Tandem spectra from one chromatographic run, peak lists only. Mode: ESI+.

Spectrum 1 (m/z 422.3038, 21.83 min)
357.145,100.0
90.975,34.3
80.948,18.4
60.079,16.2
221.130,14.9
133.084,11.2
291.086,11.1
181.987,10.3
220.937,9.2
178.114,8.4
321.212,8.0
343.192,7.9
348.285,6.6
82.943,6.0
393.193,5.5
270.105,5.5
218.920,5.1
119.027,4.5
343.216,4.4
227.032,4.1

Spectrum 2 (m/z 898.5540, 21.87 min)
830.565,100.0
831.569,55.6
898.555,29.3
832.575,20.7
647.492,10.2
771.486,6.3
833.581,4.6

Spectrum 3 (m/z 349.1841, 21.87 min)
349.181,100.0
194.112,10.5
181.894,10.0
209.139,8.2
317.206,8.1
239.128,6.9
214.916,5.8
247.019,5.4
240.819,5.4
137.093,5.2
80.949,3.7
305.131,3.6
187.982,3.3
179.050,2.3
249.116,2.2
81.109,1.1
305.170,0.6

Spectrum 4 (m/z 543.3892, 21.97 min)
543.384,100.0
179.100,7.2
475.063,6.6
67.015,6.2
99.043,5.9
175.125,5.2
470.337,4.6
512.260,4.1
527.367,4.0
167.069,3.8
281.171,3.7
272.943,3.7
285.280,3.7
511.337,3.7
364.214,3.4
426.331,3.4
220.931,3.3
514.187,3.3
439.801,3.1
301.141,2.9
274.947,2.9
470.123,2.7
477.175,2.3
297.277,2.3
90.977,2.2
469.323,2.1
269.129,2.1
133.088,2.1
283.262,1.9
383.204,1.9
191.065,1.8

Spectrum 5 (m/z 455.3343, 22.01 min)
455.333,100.0
302.144,5.3
140.143,5.2
409.779,5.1
425.258,5.0
320.863,4.6
113.058,4.5
207.099,3.6
201.908,3.1
345.125,3.0
437.208,2.8
365.807,2.7
424.017,2.6
174.111,2.5
418.836,2.3
65.957,2.1
423.322,2.1
139.110,1.9
413.265,1.7
273.797,1.7
262.222,1.7
267.208,1.3

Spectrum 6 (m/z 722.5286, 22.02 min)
60.081,100.0
482.316,4.5
664.470,4.1
91.057,4.0

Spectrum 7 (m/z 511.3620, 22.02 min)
511.368,100.0
357.144,21.8
178.115,19.5
363.789,18.4
481.317,15.3
133.085,14.1
283.266,13.7
371.251,12.9
372.792,12.0
502.275,11.2
199.023,10.0
367.242,9.4
64.976,9.4
408.205,8.5
108.088,7.5
509.774,7.3
479.288,7.1
354.225,6.3
495.388,6.2
149.061,6.2
438.253,6.1
467.255,5.3
443.202,4.9
364.193,4.8
134.157,4.6
495.336,4.2
141.016,4.2
479.479,4.2
225.113,4.1
470.363,4.1
329.962,3.9
451.786,3.4
283.902,3.4
453.785,3.3
283.175,3.3
441.799,3.2

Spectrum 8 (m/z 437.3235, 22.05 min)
437.324,100.0
97.100,2.3
91.055,2.1
71.086,1.8
391.282,1.8
81.069,1.5
358.309,1.4
187.147,1.3
193.123,1.2
90.974,1.2
281.129,1.1
85.102,1.1
376.322,1.1
243.159,1.1
288.921,0.9
177.162,0.8
363.208,0.7
318.787,0.6

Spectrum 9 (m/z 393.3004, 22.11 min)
327.227,100.0
352.127,47.0
226.145,46.6
227.093,44.0
136.933,39.8
314.169,37.5
315.192,35.5
284.242,30.3
165.090,29.8
170.992,27.6
149.023,21.6
117.056,20.8
263.164,19.0
290.249,16.5
296.126,16.2
372.032,13.3
60.080,12.9
351.123,12.4
275.820,11.1
135.001,9.0
338.755,7.8
254.843,6.9
122.128,6.9
334.221,5.8
325.385,5.7
327.299,4.7
314.217,4.5

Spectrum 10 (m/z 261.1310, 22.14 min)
261.132,100.0
124.088,12.1
214.215,9.4
165.151,5.6
64.976,3.1
124.964,2.4
214.254,1.3
124.123,0.8
124.136,0.8

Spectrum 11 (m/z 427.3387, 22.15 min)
427.338,100.0
134.070,25.7
395.297,15.7
107.084,13.6
167.141,13.6
99.078,11.7
321.206,10.3
267.118,10.3
165.091,9.9
389.204,9.3
189.021,9.0
367.193,8.6
181.081,8.1
311.293,8.1
220.931,7.0
388.281,7.0
80.949,5.6
359.138,5.4
233.153,5.4
90.977,4.8
139.106,4.7
322.319,4.5
423.306,2.4
230.997,2.2
311.782,2.1
423.325,1.7
415.696,1.5
99.129,1.2
107.136,1.0

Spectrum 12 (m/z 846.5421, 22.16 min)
780.550,100.0
781.551,32.7
846.539,30.1
787.470,10.4
185.113,7.0
589.518,4.1

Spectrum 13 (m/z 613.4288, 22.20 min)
613.429,100.0
262.920,4.4
111.080,4.0
525.306,3.7
410.849,3.6
597.467,3.6
89.060,3.4
462.389,3.3
283.261,2.9
504.343,2.8
475.802,2.5
603.611,2.5
445.371,2.3
425.281,2.2
357.064,2.1
358.070,2.1
316.181,2.0
491.237,2.0
394.766,1.9
416.024,1.8
438.249,1.7
329.247,1.7
442.957,1.6
493.328,1.6
409.282,1.6
546.368,1.5

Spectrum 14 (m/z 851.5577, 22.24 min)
783.569,100.0
851.560,32.2
784.573,27.6
724.498,7.1
793.473,6.7
99.043,5.0
577.510,4.9
310.903,4.5
785.580,4.4
72.080,4.2
578.837,4.2

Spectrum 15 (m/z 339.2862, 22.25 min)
124.120,100.0
184.204,96.6
85.066,85.8
85.100,84.8
181.048,83.2
339.288,77.1
244.140,66.7
90.976,52.1
125.121,51.8
265.180,37.1
184.231,25.0
301.265,24.0
125.090,11.7
272.851,5.7

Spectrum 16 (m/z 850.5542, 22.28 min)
782.566,100.0
783.568,42.6
850.553,26.8
784.573,9.2
723.493,6.5
724.493,5.2

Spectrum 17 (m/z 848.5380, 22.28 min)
782.564,100.0
780.548,52.0
783.571,35.5
781.552,23.4
848.542,13.4

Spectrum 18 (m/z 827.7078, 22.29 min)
827.708,100.0
771.490,35.6
599.502,12.6
647.498,12.6
788.152,12.2
87.100,7.6
90.975,7.5
184.070,6.9
760.530,6.5
509.278,6.3
226.952,6.2
780.554,5.9
803.859,5.5
672.403,5.2
648.500,5.2
573.479,5.1
799.582,5.1
430.908,5.1
555.087,4.9
560.473,4.5
787.458,4.4
624.852,4.4
770.473,4.0
626.361,4.0
670.427,3.9
74.909,3.9
488.868,3.8
669.464,3.3
772.277,3.3

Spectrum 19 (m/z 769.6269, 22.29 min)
769.628,100.0
362.931,14.3
99.080,12.6
747.398,11.6
323.182,10.7
430.913,10.0
498.891,9.7
227.049,9.5
681.597,9.4
497.136,8.4
753.861,8.3
505.830,8.1
712.514,8.1
309.131,8.1
285.179,7.8
500.876,7.0
735.950,6.3
738.498,6.2
736.456,6.0
702.472,6.0
509.374,5.6
743.405,5.5
121.064,5.0
753.234,4.9
557.336,4.5
586.827,4.4
184.070,4.2
737.964,4.2
710.512,3.9
241.045,3.8
636.226,3.8
637.081,3.7
615.463,3.5
226.954,3.4

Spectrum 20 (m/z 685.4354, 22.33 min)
685.434,100.0
133.085,10.7
73.047,6.8
288.925,5.8
430.083,4.7
466.833,4.5
627.493,4.5
623.070,4.1
449.351,4.0
669.505,4.0
309.278,3.9
69.069,3.7
176.133,3.6
598.391,3.5
89.057,3.4
153.051,3.4
414.934,3.3
599.807,3.3
142.932,3.1
380.175,3.1
625.477,2.7
617.512,2.6
482.767,2.6
90.974,2.6
475.263,2.3
668.604,2.2
71.085,2.1
432.086,2.1
619.316,2.1
482.214,2.0
417.898,2.0
412.844,2.0
523.467,1.9
416.797,1.9

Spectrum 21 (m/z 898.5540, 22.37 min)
830.566,100.0
831.570,58.7
832.573,29.0
898.557,17.5
647.502,6.4
625.521,4.9
628.847,4.6

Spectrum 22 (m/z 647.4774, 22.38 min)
647.475,100.0
400.045,8.5
398.292,7.8
478.362,6.7
463.278,6.2
513.170,6.1
438.782,4.3
447.361,4.3
298.307,4.1
350.239,3.6
157.116,3.4
345.309,3.2
386.846,3.2
466.929,2.9
443.356,2.9
505.174,2.9
225.109,2.7
226.952,2.7
433.356,2.5
450.357,2.4
555.225,2.4
193.080,2.3
329.133,2.3
499.156,2.3
615.487,2.1
604.433,2.0
613.406,1.8
333.275,1.8

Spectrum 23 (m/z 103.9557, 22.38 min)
79.042,100.0
65.069,20.2

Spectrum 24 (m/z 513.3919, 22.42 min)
239.240,100.0
73.064,96.3
90.975,83.4
394.264,83.2
345.243,81.7
406.781,79.8
312.889,66.5
252.876,64.0
273.163,61.3
327.256,59.8
214.896,59.5
333.998,58.5
176.921,57.4
283.257,54.5
379.816,51.4
303.213,49.3
192.109,47.7
298.229,46.8
265.170,46.2
207.141,42.8
225.144,42.5
255.933,41.2
359.873,40.5
297.216,37.8
344.230,35.1
340.231,34.2
423.754,33.3
155.092,33.0
472.294,29.6
403.214,29.3
427.310,26.9
455.352,26.5
495.384,26.4
495.454,24.6
241.102,23.6
275.344,23.1

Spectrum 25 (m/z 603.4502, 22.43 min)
603.450,100.0
461.359,9.8
288.917,7.5
571.327,6.8
226.954,4.7
579.865,4.5
311.298,4.2
546.473,4.2
247.168,4.0
459.346,4.0
402.829,3.9
279.228,3.8
421.875,3.7
585.386,3.5
293.128,3.3
569.376,3.1
117.031,3.0
239.876,2.9
437.473,2.9
230.140,2.9
219.759,2.7
367.352,2.3
601.279,2.3
572.934,2.3
461.936,2.2

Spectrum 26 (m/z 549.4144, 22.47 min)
549.415,100.0
383.314,17.6
405.296,16.5
377.265,11.9
356.290,9.6
355.283,9.2
81.028,8.5
107.049,8.0
283.171,7.5
343.222,7.5
251.121,7.4
519.177,7.3
290.010,6.9
117.090,6.3
415.274,5.4
426.808,5.4
487.304,5.3
221.136,5.3
210.109,5.1
535.055,5.0
145.121,4.9
415.150,4.5
158.965,4.4
395.925,4.3
297.318,3.9
479.324,3.7
389.223,3.6
167.065,3.2
463.346,3.2
443.305,3.2
221.225,3.0
445.184,2.8
531.367,2.8

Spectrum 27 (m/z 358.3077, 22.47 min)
90.977,100.0
358.303,97.7
250.953,53.4
186.911,33.6
167.036,28.8
148.060,22.0
108.076,18.4
227.232,18.1
304.136,14.5
291.051,9.5
286.950,8.0
318.261,6.9
186.935,6.6
91.017,5.7
331.125,4.8

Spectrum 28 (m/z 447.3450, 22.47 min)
244.900,100.0
391.218,87.7
447.351,85.9
85.100,82.6
90.975,69.5
417.222,61.1
352.107,41.7
219.213,30.1
317.107,28.3
185.992,27.4
431.187,24.8
294.028,24.0
293.997,23.6
358.314,17.3
343.679,14.3
416.271,13.8
315.206,12.6
437.227,8.7
371.748,8.1
244.971,7.7

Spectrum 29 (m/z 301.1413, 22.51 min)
88.020,100.0
90.062,49.4
266.246,40.7
265.236,39.6
88.073,38.0
245.109,32.4
116.054,31.0
267.158,26.6
87.100,21.8
149.095,18.9
229.907,14.0
90.977,12.9
69.070,9.7
161.089,6.8
85.064,6.5
110.035,6.5
88.063,4.9
103.095,4.8

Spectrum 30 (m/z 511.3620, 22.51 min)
511.362,100.0
90.976,17.0
299.291,16.1
89.059,15.0
495.382,11.8
367.244,10.5
218.122,10.3
382.124,10.1
445.387,10.1
271.204,9.5
388.900,8.4
134.088,8.3
293.204,8.2
371.164,8.2
481.363,8.2
239.959,8.0
264.153,7.7
339.152,7.6
344.856,7.0
311.706,6.7
371.791,6.3
226.944,6.2
283.265,5.7
221.110,5.7
445.430,5.6
288.920,5.3
294.178,5.2
340.218,5.1
425.163,4.7
357.144,4.6
448.790,4.0
246.101,3.9
509.500,3.9
181.078,3.9
366.299,3.8
444.246,3.8

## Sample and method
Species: Homo sapiens
MS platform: 6540 Q-TOF LC/MS
Time: 16 h
Treatment: anti-CD3/CD28 antibodies
Material: MAIT cells (CD161+ TCR Va7.2+), intracellular extract
Data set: Metabolomics Workbench ST001653 - GNPS Mucosal-Associated-Invariant-T (MAIT) cells stimulated with IL-12/IL-12, anti-CD3/CD28 or both for 16 hours
